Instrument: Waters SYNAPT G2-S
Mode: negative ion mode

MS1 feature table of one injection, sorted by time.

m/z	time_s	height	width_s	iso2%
285.040	205	2.9e2	7	-
473.204	205	2.6e2	6	-
269.141	205	2.5e2	21	-
349.203	206	7.1e2	5	-
185.082	206	6.0e2	7	-
205.000	206	5.3e2	6	-
301.167	206	5.1e2	14	-
348.175	206	3.9e2	10	-
653.188	206	3.4e2	5	-
585.149	206	2.9e2	7	-
295.132	206	2.2e2	8	-
353.184	206	1.6e2	6	-
327.109	207	1.3e3	7	-
647.233	207	1.1e3	4	-
517.162	207	9.9e2	8	-
186.113	207	7.8e2	7	-
282.135	207	6.8e2	4	-
487.126	207	5.3e2	7	-
477.103	207	4.9e2	4	-
445.162	207	3.6e2	8	-
523.179	207	3.6e2	7	-
457.196	207	3.4e2	5	-
317.197	207	3.3e2	8	-
387.169	207	2.3e2	11	-
369.193	207	2.2e2	6	-
109.029	207	2.0e2	16	-
349.149	207	1.6e2	7	-
429.087	207	1.4e2	20	-
489.106	208	1.4e3	5	-
377.145	208	1.4e3	7	-
533.169	208	1.2e3	4	-
265.145	208	1.2e3	5	-
283.156	208	8.2e2	6	-
245.139	208	4.1e2	4	-
319.140	208	3.8e2	5	-
306.995	208	3.5e2	11	-
241.144	208	2.2e2	9	-
415.162	208	1.9e2	17	-
503.120	208	1.4e2	5	-
160.041	209	1.7e3	4	-
471.163	209	5.9e2	7	-
859.365	209	2.6e2	6	-
167.037	209	2.4e2	8	-
141.092	211	1.8e3	6	-
833.289	211	1.3e3	5	-
207.064	211	1.1e3	5	-
300.019	211	1.1e3	30	-
456.194	211	9.7e2	8	-
507.153	211	6.7e2	8	-
505.138	211	5.7e2	6	-
256.156	211	3.8e2	5	-
813.374	211	3.3e2	8	-
491.123	211	3.0e2	10	-
226.018	211	2.5e2	9	-
363.167	212	2.2e3	6	-
261.135	212	9.0e2	7	-
433.114	212	8.5e2	5	-
491.116	212	6.1e2	8	-
187.097	212	2.1e2	8	-
297.174	212	2.0e2	11	-
379.176	212	2.0e2	12	-
447.026	212	1.7e2	6	-
272.151	212	1.4e2	11	-
269.046	213	2.1e3	7	-
345.116	213	4.3e2	6	-
483.036	213	3.7e2	4	-
257.013	213	2.5e2	14	-
415.196	213	2.4e2	16	-
171.103	213	2.4e2	5	-
381.161	213	2.3e2	11	-
316.126	213	2.2e2	8	-
397.149	213	1.7e2	8	-
214.109	213	1.6e2	11	-
439.163	213	1.3e2	8	-
242.140	214	2.3e3	8	-
371.081	214	2.0e3	4	-
309.146	214	1.6e3	3	-
321.155	214	1.3e3	7	-
377.198	214	8.1e2	11	-
651.156	214	6.7e2	4	-
345.155	214	5.0e2	21	-
508.224	214	4.6e2	5	-
433.206	214	3.7e2	4	-
233.095	214	2.1e2	11	-
253.109	214	1.7e2	10	-
469.076	215	1.2e3	5	-
328.085	215	4.9e2	5	-
269.175	215	4.9e2	6	-
231.124	215	4.5e2	5	-
531.046	215	2.6e2	4	-
273.172	215	1.9e2	10	-
435.229	215	1.4e2	5	-
417.213	216	5.7e2	7	-
130.966	216	5.4e2	11	-
365.034	216	2.6e2	19	-
309.102	216	2.2e2	22	-
162.022	216	2.2e2	8	-
347.132	216	1.6e2	7	-
124.048	216	1.5e2	13	-
328.965	216	1.5e2	7	-
